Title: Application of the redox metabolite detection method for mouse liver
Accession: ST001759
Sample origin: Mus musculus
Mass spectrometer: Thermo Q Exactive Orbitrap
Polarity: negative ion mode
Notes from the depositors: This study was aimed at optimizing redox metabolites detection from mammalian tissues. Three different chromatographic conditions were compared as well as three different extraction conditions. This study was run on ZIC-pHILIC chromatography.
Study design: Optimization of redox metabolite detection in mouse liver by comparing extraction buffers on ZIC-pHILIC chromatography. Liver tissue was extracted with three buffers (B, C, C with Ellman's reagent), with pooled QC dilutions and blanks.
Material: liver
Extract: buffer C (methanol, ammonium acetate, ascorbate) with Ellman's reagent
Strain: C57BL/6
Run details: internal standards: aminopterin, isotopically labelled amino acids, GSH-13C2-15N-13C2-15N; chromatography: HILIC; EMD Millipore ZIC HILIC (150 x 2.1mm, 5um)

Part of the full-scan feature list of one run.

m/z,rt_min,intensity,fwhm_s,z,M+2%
820.574,1.91,1.0e6,34,1,14
347.035,1.91,3.5e5,9,1,-
226.018,1.93,4.0e6,9,1,5
306.985,1.93,1.1e6,10,-,-
374.245,1.93,6.4e5,11,1,5
408.981,1.94,8.1e6,8,1,8
364.991,1.94,8.1e6,8,1,8
318.998,1.94,1.9e6,8,1,15
212.002,1.94,1.9e6,10,1,5
227.997,1.94,8.2e5,8,-,-
91.022,1.94,6.2e5,31,-,-
846.592,1.94,5.9e5,34,1,-
547.963,1.99,1.1e6,9,1,42
135.945,2.06,5.3e5,15,-,-
230.997,2.09,5.5e5,7,1,4
498.290,2.11,5.4e5,12,1,-
584.358,2.11,5.8e5,16,1,-
321.044,2.13,4.9e5,10,1,4
171.139,2.14,1.9e6,15,1,-
556.327,2.14,1.5e6,15,1,5
165.041,2.14,3.9e5,15,-,-
143.108,2.21,1.1e6,99,-,-
135.971,2.24,7.3e5,24,-,-
135.945,2.26,5.4e5,25,-,-
514.284,2.28,8.4e5,10,1,5
138.020,2.36,6.0e5,6,-,-
94.981,2.41,2.8e6,96,-,-
172.098,2.41,4.1e5,7,-,-
155.986,2.43,6.3e6,7,1,35
199.976,2.43,1.0e6,7,1,39
161.036,2.43,6.0e5,7,1,-
135.056,2.46,2.6e6,7,1,-
115.076,2.46,6.8e5,94,1,-
135.971,2.48,5.0e5,4,-,-
91.022,2.51,6.2e5,19,-,-
135.971,2.63,5.1e5,10,-,-
91.022,2.68,5.7e5,10,-,-
138.020,2.73,6.1e5,6,-,-
170.001,2.81,1.1e6,14,1,33
135.945,2.86,4.0e5,14,-,-
149.997,2.93,8.2e5,75,1,-
143.108,2.96,8.9e5,26,-,-
138.020,2.96,6.1e5,6,-,-
194.011,2.96,3.9e5,73,-,-
135.945,2.98,3.8e5,8,-,-
180.988,3.01,9.5e5,75,-,-
148.994,3.03,1.1e7,79,-,-
179.995,3.03,1.5e6,73,-,-
138.020,3.03,6.7e5,8,-,-
121.030,3.03,4.6e5,96,-,-
161.989,3.03,4.5e5,72,-,-
147.020,3.06,7.6e5,48,-,-
135.971,3.08,5.8e5,5,-,-
120.999,3.11,3.5e6,51,-,-
178.992,3.13,2.0e7,75,-,-
222.982,3.13,5.4e6,51,1,-
193.008,3.13,4.5e6,108,-,-
446.971,3.13,3.5e6,48,1,-
150.990,3.16,4.8e5,75,-,-
110.991,3.18,7.9e5,6,-,-
458.909,3.21,2.7e6,21,-,-
121.041,3.21,7.7e5,15,1,-
135.971,3.21,6.3e5,7,-,-
122.991,3.23,1.2e6,6,-,-
94.981,3.26,2.7e6,15,-,-
365.975,3.26,8.1e5,15,1,-
138.020,3.26,6.8e5,6,-,-
459.912,3.26,4.9e5,21,-,-
460.904,3.26,4.8e5,19,-,-
115.076,3.26,4.3e5,31,-,-
410.960,3.28,1.4e6,15,1,9
120.999,3.28,3.5e6,15,-,-
319.970,3.28,4.2e5,15,-,-
143.108,3.31,9.1e5,35,-,-
124.994,3.33,1.0e6,9,-,-
138.986,3.33,6.0e5,7,-,-
107.991,3.36,2.0e6,9,-,-
91.022,3.36,8.3e5,43,-,-
448.919,3.36,3.8e5,15,1,11
293.968,3.38,4.0e5,19,1,-
123.009,3.41,5.6e5,10,-,-
186.957,3.43,2.4e6,21,1,-
426.937,3.45,7.1e7,16,1,12
294.960,3.45,4.5e5,16,1,-
184.961,3.46,2.7e7,22,-,-
154.963,3.46,1.0e7,22,1,9
126.968,3.46,4.4e6,21,1,-
292.964,3.46,3.4e6,19,-,-
120.999,3.46,3.0e6,22,-,-
338.958,3.46,1.7e6,20,-,-
289.954,3.46,9.2e5,20,-,-
382.948,3.46,7.6e5,18,-,-
291.957,3.46,5.8e5,16,-,-
268.046,3.48,5.6e5,10,-,-
228.951,3.51,6.1e6,14,1,9
185.964,3.51,1.8e6,22,-,-
822.914,3.51,1.1e6,12,1,27
142.963,3.51,8.6e5,21,-,-
136.004,3.53,7.8e5,19,-,-
128.964,3.53,4.4e5,16,-,-
123.998,3.56,3.7e5,4,-,-
153.992,3.58,2.6e6,15,-,-
112.987,3.60,3.9e5,9,-,-
168.046,3.63,5.3e5,6,-,-
212.018,3.63,4.8e5,7,-,-
229.975,3.63,4.8e5,8,-,-
306.967,3.63,3.8e5,4,-,-
153.993,3.65,3.8e6,4,-,-
159.985,3.65,6.0e5,7,-,-
234.985,3.65,3.7e5,3,-,-
394.916,3.65,3.6e5,6,-,-
122.991,3.68,1.9e7,10,-,-
176.984,3.68,5.6e5,10,-,-
262.977,3.70,4.3e5,6,-,-
110.991,3.70,1.8e7,12,-,-
82.996,3.70,7.8e5,24,-,-
140.990,3.70,7.3e5,7,-,-
91.773,3.70,3.6e5,7,-,-
394.930,3.72,1.0e6,13,-,-
283.264,3.73,6.5e5,4,-,-
138.020,3.75,8.3e6,10,-,-
812.923,3.75,1.1e6,22,-,-
87.996,3.75,5.7e5,9,-,-
226.008,3.78,1.4e6,10,-,-
235.977,3.78,6.0e5,7,-,-
278.978,3.78,5.3e5,7,-,-
258.997,3.80,4.2e5,13,-,-
122.991,3.80,3.3e7,7,-,-
153.993,3.80,6.5e6,9,-,-
153.988,3.80,1.5e6,10,-,-
138.991,3.80,1.3e6,12,-,-
257.943,3.80,1.0e6,7,-,-
259.965,3.80,7.1e5,9,-,-
226.009,3.82,1.9e6,6,-,-
261.990,3.82,1.2e6,4,-,-
257.939,3.82,1.1e6,6,-,-
227.202,3.82,9.9e5,9,-,-
234.985,3.82,6.0e5,7,-,-
233.986,3.82,4.8e5,3,-,-
257.951,3.85,1.6e6,7,-,-
197.481,3.85,1.5e6,9,-,-
259.963,3.85,1.3e6,12,-,-
105.022,3.85,9.4e5,10,-,-
206.990,3.85,8.8e5,15,-,-
87.996,3.85,5.9e5,6,-,-
395.000,3.87,1.2e6,22,-,-
258.998,3.87,5.9e5,6,-,-
110.991,3.87,3.6e7,7,-,-
232.993,3.87,2.9e6,7,-,-
234.969,3.87,1.6e6,11,-,-
141.985,3.87,1.5e6,16,-,-
257.935,3.87,1.1e6,12,-,-
258.024,3.87,8.5e5,15,-,-
244.973,3.90,6.3e6,19,-,-
177.979,3.90,2.6e6,28,-,-
198.002,3.90,2.4e6,26,-,-
212.984,3.90,2.0e6,25,-,-
200.013,3.90,1.6e6,23,-,-
94.996,3.90,1.6e6,9,-,-
305.978,3.90,1.2e6,16,-,-
307.004,3.90,9.3e5,10,-,-
155.988,3.90,6.6e5,7,-,-
261.973,3.92,4.3e6,21,-,-
307.000,3.92,3.9e5,9,-,-
351.979,3.92,1.2e7,23,-,-
260.992,3.92,1.1e7,28,-,-
230.981,3.92,7.2e6,23,-,-
215.995,3.92,5.0e6,26,-,-
201.992,3.92,3.5e6,25,-,-
201.021,3.92,3.2e6,25,-,-
258.008,3.92,2.6e6,9,-,-
134.007,3.92,2.5e6,25,-,-
261.990,3.92,1.7e6,7,-,-
228.996,3.92,1.5e6,8,-,-
146.007,3.92,7.8e5,7,-,-
257.993,3.95,1.1e7,12,-,-
198.990,3.95,7.6e6,28,-,-
172.023,3.95,7.5e6,29,-,-
258.000,3.95,6.7e6,18,-,-
204.979,3.95,6.0e6,25,-,-
276.982,3.95,5.5e6,15,-,-
259.970,3.95,2.4e6,22,-,-
159.985,3.95,1.7e6,16,-,-
259.963,3.95,1.7e6,4,-,-
258.028,3.95,1.7e6,4,-,-
140.990,3.95,1.6e6,9,-,-
306.967,3.95,1.3e6,15,-,-
262.977,3.95,1.1e6,7,-,-
233.977,3.95,1.1e6,6,-,-
207.982,3.95,1.1e6,10,-,-
258.004,3.97,3.8e6,9,-,-
201.002,3.97,3.2e6,28,-,-
168.984,3.97,2.8e6,31,-,-
139.985,3.97,2.7e6,28,-,-
87.883,3.97,2.4e6,23,-,-
301.011,3.97,2.3e6,18,-,-
174.002,3.97,2.2e6,29,-,-
138.980,3.97,2.2e6,18,-,-
205.974,3.97,2.2e6,25,-,-
352.981,3.97,1.9e6,10,-,-
